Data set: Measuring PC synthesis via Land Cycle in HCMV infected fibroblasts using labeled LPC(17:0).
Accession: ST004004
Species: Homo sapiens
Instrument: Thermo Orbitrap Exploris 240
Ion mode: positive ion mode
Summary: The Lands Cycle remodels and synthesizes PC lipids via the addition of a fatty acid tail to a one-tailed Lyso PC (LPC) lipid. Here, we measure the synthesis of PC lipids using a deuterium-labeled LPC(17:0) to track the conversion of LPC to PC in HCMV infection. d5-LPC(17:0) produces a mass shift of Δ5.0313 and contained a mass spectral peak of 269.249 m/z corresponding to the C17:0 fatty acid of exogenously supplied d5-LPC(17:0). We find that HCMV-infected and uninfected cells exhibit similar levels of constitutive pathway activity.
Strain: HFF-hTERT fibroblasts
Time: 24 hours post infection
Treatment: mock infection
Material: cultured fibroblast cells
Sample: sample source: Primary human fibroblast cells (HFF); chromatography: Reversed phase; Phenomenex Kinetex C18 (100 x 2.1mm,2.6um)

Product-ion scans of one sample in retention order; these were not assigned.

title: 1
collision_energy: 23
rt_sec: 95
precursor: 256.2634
ms2:
  80.948: 1
  256.263: 100

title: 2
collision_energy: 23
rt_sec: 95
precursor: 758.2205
ms2:
  104.026: 5
  149.045: 10
  165.841: 4
  189.814: 4
  221.085: 14
  225.044: 10
  239.096: 21
  249.000: 4
  277.745: 5
  281.051: 42
  295.103: 7
  299.062: 100
  337.678: 6
  341.019: 20
  355.070: 48
  359.029: 39
  415.037: 38
  429.089: 57
  488.804: 4
  503.108: 50
  624.688: 5
  758.220: 10

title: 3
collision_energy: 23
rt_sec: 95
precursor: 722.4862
ms2:
  80.948: 17
  130.932: 9
  195.058: 9
  196.866: 13
  198.863: 9
  254.824: 80
  256.821: 100
  258.818: 13
  274.805: 11
  312.781: 11
  314.780: 16
  337.847: 9
  370.742: 34
  372.738: 94
  373.911: 11
  374.735: 45
  428.700: 17
  430.696: 61
  432.694: 33
  488.655: 32
  490.652: 32
  503.016: 11

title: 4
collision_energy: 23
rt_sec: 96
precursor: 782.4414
ms2:
  196.866: 9
  198.862: 9
  254.823: 16
  256.821: 26
  258.818: 9
  314.779: 22
  316.776: 10
  370.741: 8
  372.738: 28
  374.735: 26
  428.701: 11
  430.696: 80
  432.693: 100
  434.691: 27
  488.655: 45
  490.652: 78
  546.614: 28
  548.611: 74
  550.608: 46
  606.569: 26
  608.566: 33
  666.523: 13

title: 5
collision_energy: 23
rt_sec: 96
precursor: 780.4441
ms2:
  196.866: 7
  198.863: 7
  228.971: 4
  254.824: 22
  256.821: 25
  312.782: 10
  314.779: 19
  370.741: 16
  372.738: 27
  374.735: 12
  428.700: 35
  430.696: 100
  432.693: 51
  486.658: 16
  488.655: 71
  490.652: 50
  544.617: 10
  546.614: 57
  548.611: 53
  604.573: 20
  606.569: 29
  664.526: 8

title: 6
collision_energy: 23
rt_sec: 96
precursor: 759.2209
ms2:
  149.045: 15
  221.085: 21
  222.088: 9
  228.965: 42
  239.095: 12
  240.096: 10
  281.051: 46
  282.052: 21
  299.061: 100
  300.061: 47
  342.017: 12
  355.070: 37
  356.070: 24
  359.029: 22
  360.029: 31
  415.037: 24
  416.038: 28
  429.089: 44
  430.089: 49
  503.108: 26
  504.109: 71
  545.653: 9

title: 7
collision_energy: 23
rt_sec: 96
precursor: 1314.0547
ms2:
  202.089: 8
  228.962: 8
  264.015: 4
  670.518: 5
  778.449: 12
  780.446: 27
  782.442: 51
  784.437: 99
  786.435: 100
  788.432: 57
  788.518: 5
  790.431: 19
  796.418: 5
  798.416: 7
  800.415: 8
  958.312: 5
  960.312: 9
  962.311: 14
  964.309: 9
  1020.259: 5
  1101.277: 4
  1136.033: 4

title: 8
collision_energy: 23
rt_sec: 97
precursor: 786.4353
ms2:
  198.862: 9
  228.969: 9
  256.821: 22
  258.818: 20
  314.779: 9
  316.776: 16
  372.739: 12
  374.735: 33
  376.732: 23
  430.696: 19
  432.694: 58
  434.691: 100
  436.687: 34
  490.654: 29
  548.610: 15
  550.608: 54
  552.605: 55
  554.602: 11
  608.565: 16
  610.561: 32
  612.561: 13
  668.523: 13

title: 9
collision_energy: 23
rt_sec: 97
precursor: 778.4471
ms2:
  196.865: 8
  198.862: 4
  228.967: 10
  254.823: 34
  256.821: 16
  312.782: 21
  314.780: 10
  370.741: 30
  372.737: 24
  428.699: 78
  430.696: 100
  486.658: 49
  488.655: 89
  496.277: 3
  544.618: 34
  546.614: 83
  602.578: 10
  604.574: 41
  624.701: 4
  625.390: 3
  627.830: 4
  662.533: 9

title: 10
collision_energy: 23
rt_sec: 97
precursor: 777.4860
ms2:
  228.968: 44
  241.017: 30
  254.825: 45
  256.820: 31
  280.743: 26
  370.741: 50
  428.700: 76
  430.697: 100
  462.976: 27
  486.658: 50
  488.657: 74
  546.614: 72
  599.021: 32

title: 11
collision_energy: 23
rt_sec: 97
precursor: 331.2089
ms2:
  202.066: 1
  228.957: 1
  228.971: 1
  253.131: 1
  331.209: 100

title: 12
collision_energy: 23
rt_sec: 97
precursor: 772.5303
ms2:
  112.963: 84
  142.831: 80
  206.803: 87
  233.745: 90
  253.896: 87
  260.780: 89
  295.104: 93
  391.962: 98
  492.536: 100

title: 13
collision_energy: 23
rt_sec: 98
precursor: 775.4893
ms2:
  112.988: 40
  172.934: 42
  202.200: 47
  209.098: 53
  228.961: 100
  304.131: 49
  450.535: 51
  566.438: 44
  582.849: 46
  598.142: 44

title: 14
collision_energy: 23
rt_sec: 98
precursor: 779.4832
ms2:
  85.009: 20
  196.867: 19
  202.089: 36
  254.824: 40
  256.820: 22
  314.780: 23
  372.740: 21
  385.430: 18
  428.698: 43
  430.697: 97
  432.695: 82
  488.655: 100
  490.652: 56
  546.615: 75
  548.611: 73
  604.570: 29
  606.568: 26

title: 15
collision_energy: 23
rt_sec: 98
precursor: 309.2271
ms2:
  87.016: 14
  174.058: 100
  267.819: 15

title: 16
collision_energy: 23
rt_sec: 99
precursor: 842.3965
ms2:
  106.852: 30
  228.965: 100
  269.960: 26
  307.896: 28
  430.696: 54
  432.692: 35
  434.826: 26
  490.653: 38
  548.610: 60
  550.610: 45
  574.699: 27
  608.566: 51
  633.544: 32
  666.525: 36
  782.446: 47
  784.437: 37
  786.436: 36

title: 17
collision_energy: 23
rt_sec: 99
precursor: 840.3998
ms2:
  202.089: 47
  217.995: 25
  228.969: 76
  249.885: 29
  256.821: 48
  430.696: 47
  432.692: 52
  488.657: 55
  490.651: 46
  536.740: 28
  546.613: 48
  548.609: 100
  550.611: 44
  560.857: 30
  606.568: 40
  608.567: 35
  713.102: 29
  778.450: 33
  780.442: 68
  780.526: 28
  782.440: 58
  784.441: 38

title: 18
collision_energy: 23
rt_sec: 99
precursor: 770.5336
ms2:
  89.440: 87
  107.753: 88
  114.660: 88
  121.228: 100
  154.006: 99
  196.669: 86
  220.338: 86
  329.602: 98
  369.586: 93
  543.030: 89
  567.182: 94

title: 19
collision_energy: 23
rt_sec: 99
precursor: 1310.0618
ms2:
  202.089: 3
  228.957: 3
  228.972: 4
  666.524: 6
  668.522: 4
  722.487: 3
  722.741: 2
  776.451: 2
  778.448: 8
  780.444: 40
  782.441: 100
  784.438: 97
  786.435: 48
  788.428: 9
  796.417: 2
  798.427: 2
  956.316: 8
  958.313: 11
  960.311: 15
  962.311: 4
  1016.273: 3
  1018.268: 6

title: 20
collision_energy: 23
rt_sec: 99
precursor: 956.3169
ms2:
  202.066: 14
  202.089: 16
  228.962: 25
  254.823: 13
  256.822: 14
  430.697: 38
  432.694: 34
  488.655: 28
  490.650: 44
  546.613: 61
  548.611: 79
  550.609: 27
  604.572: 24
  606.569: 53
  608.567: 27
  662.529: 43
  664.526: 100
  666.524: 59
  722.488: 23
  724.484: 21
  780.445: 29
  782.443: 29

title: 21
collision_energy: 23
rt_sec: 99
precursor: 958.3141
ms2:
  228.955: 14
  228.971: 28
  256.821: 15
  372.738: 14
  430.698: 30
  432.693: 34
  434.691: 20
  488.656: 24
  490.651: 44
  546.612: 27
  548.612: 72
  550.607: 59
  552.607: 15
  606.569: 55
  608.565: 46
  664.529: 60
  666.524: 100
  668.520: 29
  724.486: 21
  780.442: 14
  782.443: 36
  784.437: 29

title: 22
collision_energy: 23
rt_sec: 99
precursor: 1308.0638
ms2:
  228.959: 5
  228.975: 3
  283.164: 1
  548.610: 2
  662.529: 1
  664.529: 4
  666.525: 4
  673.132: 2
  722.486: 2
  776.451: 2
  778.449: 17
  780.444: 56
  782.441: 100
  784.438: 61
  786.438: 14
  788.430: 3
  954.321: 3
  956.317: 9
  958.317: 14
  960.311: 5
  1014.285: 2
  1016.271: 4

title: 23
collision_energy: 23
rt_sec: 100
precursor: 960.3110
ms2:
  372.739: 12
  430.697: 14
  432.694: 37
  434.691: 21
  436.688: 13
  490.652: 36
  546.614: 13
  548.610: 50
  550.609: 100
  552.603: 53
  606.570: 28
  608.565: 64
  610.563: 37
  664.530: 31
  666.525: 63
  668.520: 85
  670.522: 20
  724.486: 17
  726.478: 23
  782.441: 14
  784.439: 36
  786.434: 22

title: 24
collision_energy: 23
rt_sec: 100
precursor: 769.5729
ms2:
  95.943: 44
  226.826: 42
  228.963: 100
  259.011: 42
  261.855: 43
  295.358: 49

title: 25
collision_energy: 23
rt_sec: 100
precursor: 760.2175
ms2:
  97.958: 21
  221.085: 31
  281.051: 68
  282.052: 39
  283.049: 28
  299.062: 100
  300.063: 50
  301.060: 49
  355.070: 50
  356.072: 30
  357.068: 33
  359.027: 30
  361.026: 25
  415.036: 27
  417.034: 51
  429.090: 51
  431.087: 67
  503.108: 30
  504.109: 38
  505.107: 67
  553.273: 21
  760.222: 25

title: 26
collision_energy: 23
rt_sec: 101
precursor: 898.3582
ms2:
  107.923: 22
  138.907: 22
  202.089: 42
  206.894: 20
  228.966: 24
  256.821: 20
  295.253: 19
  412.665: 23
  430.696: 55
  432.695: 48
  488.656: 63
  490.654: 46
  492.654: 30
  541.177: 24
  546.615: 61
  548.609: 100
  604.572: 46
  606.570: 41
  664.526: 58
  780.445: 40
  782.441: 54
  822.143: 22

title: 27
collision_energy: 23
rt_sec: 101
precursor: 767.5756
ms2:
  112.952: 26
  228.964: 100
  270.266: 25
  285.143: 24
  347.772: 24
  354.775: 28
  409.153: 22
  448.795: 23
  538.747: 28
  539.314: 31

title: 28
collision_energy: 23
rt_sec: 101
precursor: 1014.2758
ms2:
  202.089: 20
  218.111: 14
  256.822: 15
  430.697: 33
  488.654: 19
  490.655: 14
  544.619: 15
  546.614: 56
  548.612: 71
  550.609: 23
  604.572: 25
  606.566: 42
  608.566: 19
  638.635: 14
  662.530: 59
  664.529: 100
  666.523: 63
  722.484: 27
  724.489: 17
  780.441: 61
  782.361: 12
  782.443: 50

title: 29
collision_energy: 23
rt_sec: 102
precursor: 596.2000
ms2:
  228.968: 1
  512.910: 1
  596.199: 100

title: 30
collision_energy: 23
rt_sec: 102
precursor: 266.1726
ms2:
  80.948: 1
  100.872: 1
  184.062: 1
  202.066: 2
  228.958: 1
  228.970: 2
  234.089: 1
  266.172: 100

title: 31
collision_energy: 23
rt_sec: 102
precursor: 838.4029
ms2:
  107.991: 39
  139.839: 38
  202.066: 62
  211.063: 41
  428.703: 50
  430.698: 56
  432.695: 41
  488.654: 60
  546.613: 100
  548.609: 50
  622.076: 39
  778.444: 47
  780.442: 67

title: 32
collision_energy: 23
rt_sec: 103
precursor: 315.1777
ms2:
  80.948: 3
  89.917: 1
  151.160: 1
  198.862: 1
  228.970: 4
  255.320: 1
  315.178: 100

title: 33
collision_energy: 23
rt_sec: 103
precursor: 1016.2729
ms2:
  202.089: 19
  216.923: 15
  374.735: 15
  430.697: 16
  432.695: 35
  434.692: 14
  490.654: 34
  546.614: 33
  548.611: 72
  550.609: 48
  606.570: 48
  608.567: 32
  662.531: 25
  664.524: 80
  666.524: 100
  668.520: 27
  722.484: 18
  724.484: 24
  780.443: 20
  782.443: 72
  784.438: 45
  922.948: 13

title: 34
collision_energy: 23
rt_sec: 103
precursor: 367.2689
ms2:
  68.017: 17
  90.055: 32
  146.109: 20
  147.159: 17
  160.042: 100
  206.097: 19
  217.064: 24
  228.961: 20
  335.106: 32

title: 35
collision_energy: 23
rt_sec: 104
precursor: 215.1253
ms2:
  183.014: 1
  201.024: 3
  203.021: 2
  215.125: 100

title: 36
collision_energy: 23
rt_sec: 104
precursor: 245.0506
ms2:
  78.870: 15
  99.958: 15
  201.090: 32
  213.024: 25
  231.035: 100
  245.051: 25

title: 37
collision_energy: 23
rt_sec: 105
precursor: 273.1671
ms2:
  260.991: 1
  273.167: 100

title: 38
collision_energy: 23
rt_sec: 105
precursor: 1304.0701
ms2:
  172.948: 3
  211.883: 3
  228.967: 8
  467.398: 3
  662.527: 5
  664.531: 4
  776.450: 12
  778.445: 70
  780.443: 100
  782.440: 49
  784.438: 12
  786.435: 13
  788.430: 4
  952.323: 7
  954.325: 15
  956.318: 17
  1014.268: 4

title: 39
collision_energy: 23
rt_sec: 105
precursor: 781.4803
ms2:
  99.922: 18
  202.089: 30
  254.824: 21
  256.822: 33
  258.819: 23
  372.738: 38
  374.737: 35
  417.025: 19
  428.700: 21
  430.698: 73
  432.693: 100
  434.691: 48
  488.655: 40
  490.653: 86
  492.650: 34
  546.612: 35
  548.609: 75
  550.607: 56
  606.570: 21
  608.566: 34
  664.528: 19
  678.272: 21

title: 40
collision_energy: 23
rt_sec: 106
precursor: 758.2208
ms2:
  149.045: 21
  156.855: 5
  167.056: 10
  202.089: 10
  221.084: 24
  225.044: 8
  228.962: 5
  239.095: 15
  241.267: 6
  253.835: 5
  281.051: 51
  295.104: 7
  299.062: 100
  300.062: 7
  322.289: 5
  341.019: 14
  355.070: 51
  359.029: 35
  415.037: 64
  429.089: 71
  503.107: 52
  534.077: 7

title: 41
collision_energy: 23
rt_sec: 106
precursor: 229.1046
ms2:
  79.044: 1
  95.882: 1
  119.032: 1
  164.057: 1
  186.162: 1
  215.040: 2
  229.105: 100

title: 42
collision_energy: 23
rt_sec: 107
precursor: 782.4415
ms2:
  198.862: 11
  228.962: 7
  254.824: 15
  256.821: 27
  258.817: 12
  314.779: 25
  316.776: 14
  370.742: 9
  372.738: 31
  374.735: 24
  428.699: 15
  430.696: 88
  432.694: 100
  434.690: 34
  488.655: 44
  490.652: 71
  546.614: 38
  548.610: 79
  550.608: 43
  606.569: 33
  608.566: 31
  666.524: 8

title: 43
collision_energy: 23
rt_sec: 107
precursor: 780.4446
ms2:
  196.866: 10
  198.863: 8
  254.823: 23
  256.820: 25
  312.782: 13
  314.780: 17
  316.777: 7
  370.741: 12
  372.738: 32
  374.736: 10
  428.700: 34
  430.696: 100
  432.694: 55
  486.659: 15
  488.655: 67
  490.652: 48
  544.617: 6
  546.614: 64
  548.610: 61
  604.572: 21
  606.569: 31
  664.529: 10

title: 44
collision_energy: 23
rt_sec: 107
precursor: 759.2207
ms2:
  149.045: 17
  167.056: 26
  221.085: 28
  225.043: 22
  239.096: 28
  254.886: 16
  281.052: 50
  282.052: 15
  299.062: 100
  300.062: 62
  341.017: 20
  344.357: 15
  355.070: 38
  356.072: 40
  359.029: 46
  360.028: 22
  415.036: 34
  416.038: 48
  429.088: 63
  430.090: 78
  503.108: 45
  504.108: 76

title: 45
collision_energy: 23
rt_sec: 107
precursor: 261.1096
ms2:
  105.880: 1
  206.762: 1
  246.975: 4
  261.110: 100

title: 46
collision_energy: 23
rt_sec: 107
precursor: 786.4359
ms2:
  198.862: 13
  228.973: 15
  256.821: 39
  258.817: 21
  314.782: 14
  316.777: 22
  372.738: 16
  374.735: 34
  376.732: 26
  430.696: 26
  432.693: 93
  434.690: 100
  436.687: 46
  490.652: 38
  548.610: 20
  550.607: 83
  552.604: 73
  554.603: 26
  608.566: 18
  610.565: 34
  612.561: 25
  668.523: 21

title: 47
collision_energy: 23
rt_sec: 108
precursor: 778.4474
ms2:
  89.910: 4
  196.866: 9
  228.961: 9
  254.823: 26
  256.822: 11
  312.783: 17
  314.780: 15
  370.742: 25
  372.737: 26
  425.771: 4
  428.700: 84
  430.696: 100
  430.733: 5
  441.738: 4
  486.659: 45
  488.655: 77
  544.616: 27
  546.614: 73
  602.574: 10
  604.571: 33
  654.659: 5
  662.534: 12

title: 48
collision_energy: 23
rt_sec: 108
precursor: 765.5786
ms2:
  104.905: 46
  158.170: 61
  162.097: 45
  228.968: 100
  453.420: 50
  544.148: 49
  682.021: 48
  713.906: 53
  752.827: 51

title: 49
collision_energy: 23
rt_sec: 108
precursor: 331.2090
ms2:
  228.968: 1
  253.132: 1
  331.209: 100

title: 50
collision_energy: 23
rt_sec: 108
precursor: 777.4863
ms2:
  82.110: 37
  134.143: 41
  167.110: 36
  168.132: 34
  184.229: 40
  228.964: 93
  249.013: 38
  254.989: 43
  413.819: 45
  428.701: 76
  430.697: 60
  486.657: 82
  488.656: 100
  544.613: 42
  546.613: 58

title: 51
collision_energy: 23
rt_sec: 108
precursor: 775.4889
ms2:
  83.069: 32
  85.008: 31
  151.997: 31
  152.028: 29
  158.190: 31
  174.220: 33
  202.088: 39
  205.923: 32
  219.053: 40
  228.965: 100
  231.222: 31
  277.333: 41
  285.134: 30
  340.418: 31
  350.390: 34

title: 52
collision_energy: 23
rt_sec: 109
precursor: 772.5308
ms2:
  80.948: 13
  97.880: 11
  163.862: 11
  202.078: 100
  221.084: 18
  228.969: 25
  333.209: 12
  376.268: 11

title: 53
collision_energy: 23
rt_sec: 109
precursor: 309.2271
ms2:
  80.948: 24
  136.076: 21
  174.058: 100
  228.960: 43
  290.910: 24
  309.225: 25

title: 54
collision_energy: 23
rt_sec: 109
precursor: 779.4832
ms2:
  117.125: 23
  176.956: 23
  202.087: 27
  254.824: 31
  372.740: 28
  430.697: 100
  432.694: 60
  488.656: 63
  490.652: 49
  548.611: 49
  606.566: 33
  667.967: 27
  697.093: 27

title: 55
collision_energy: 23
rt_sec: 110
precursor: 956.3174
ms2:
  214.065: 15
  228.972: 25
  256.822: 18
  258.819: 17
  263.308: 15
  430.697: 41
  432.695: 29
  488.655: 30
  490.653: 31
  546.613: 53
  548.610: 100
  550.605: 24
  604.571: 24
  606.569: 39
  608.568: 44
  662.532: 33
  664.529: 100
  666.526: 52
  722.488: 18
  724.479: 24
  780.446: 42
  782.441: 32

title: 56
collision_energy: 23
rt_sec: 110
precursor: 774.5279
ms2:
  127.886: 38
  148.190: 47
  165.155: 45
  185.193: 44
  208.010: 48
  228.961: 100
  228.973: 63
  394.336: 50
  424.680: 84
  426.675: 47
  511.677: 48
  550.948: 44
  550.999: 46
  581.958: 46
  585.643: 52
  661.483: 47
  690.034: 43

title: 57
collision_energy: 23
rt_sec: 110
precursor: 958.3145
ms2:
  258.819: 14
  288.261: 13
  430.696: 25
  432.695: 37
  488.654: 21
  490.652: 28
  492.651: 16
  546.615: 26
  548.610: 76
  550.609: 66
  552.604: 16
  606.570: 34
  608.566: 50
  610.562: 17
  664.526: 65
  666.523: 100
  668.524: 27
  722.482: 13
  724.482: 26
  726.482: 13
  782.440: 33
  784.440: 19

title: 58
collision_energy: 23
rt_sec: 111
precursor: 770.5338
ms2:
  80.948: 100
  120.096: 72
  125.966: 63
  151.008: 66
  178.072: 74
  228.961: 75
  228.973: 82
  336.757: 69

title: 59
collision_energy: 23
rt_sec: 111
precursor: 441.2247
ms2:
  71.927: 2
  167.185: 1
  202.066: 3
  228.963: 5
  237.159: 2
  441.222: 100

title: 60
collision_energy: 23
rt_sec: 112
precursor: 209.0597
ms2:
  48.046: 1
  80.948: 1
  82.945: 2
  135.080: 18
  140.929: 1
  191.143: 2
  191.874: 1
  209.060: 100

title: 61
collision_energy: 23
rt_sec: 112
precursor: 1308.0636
ms2:
  140.981: 3
  147.102: 3
  174.791: 4
  176.180: 4
  202.089: 8
  664.529: 4
  666.525: 7
  778.450: 16
  780.444: 56
  782.440: 100
  784.437: 78
  786.434: 16
  956.319: 11
  958.311: 12
  960.313: 7
  1016.273: 5
  1018.264: 4
  1304.440: 5

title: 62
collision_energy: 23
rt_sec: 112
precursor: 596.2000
ms2:
  77.112: 1
  102.879: 1
  109.150: 1
  141.972: 1
  146.941: 1
  202.066: 1
  276.897: 1
  397.449: 1
  414.704: 1
  596.199: 100

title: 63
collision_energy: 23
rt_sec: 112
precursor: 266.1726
ms2:
  142.118: 1
  228.968: 2
  233.836: 1
  266.172: 100
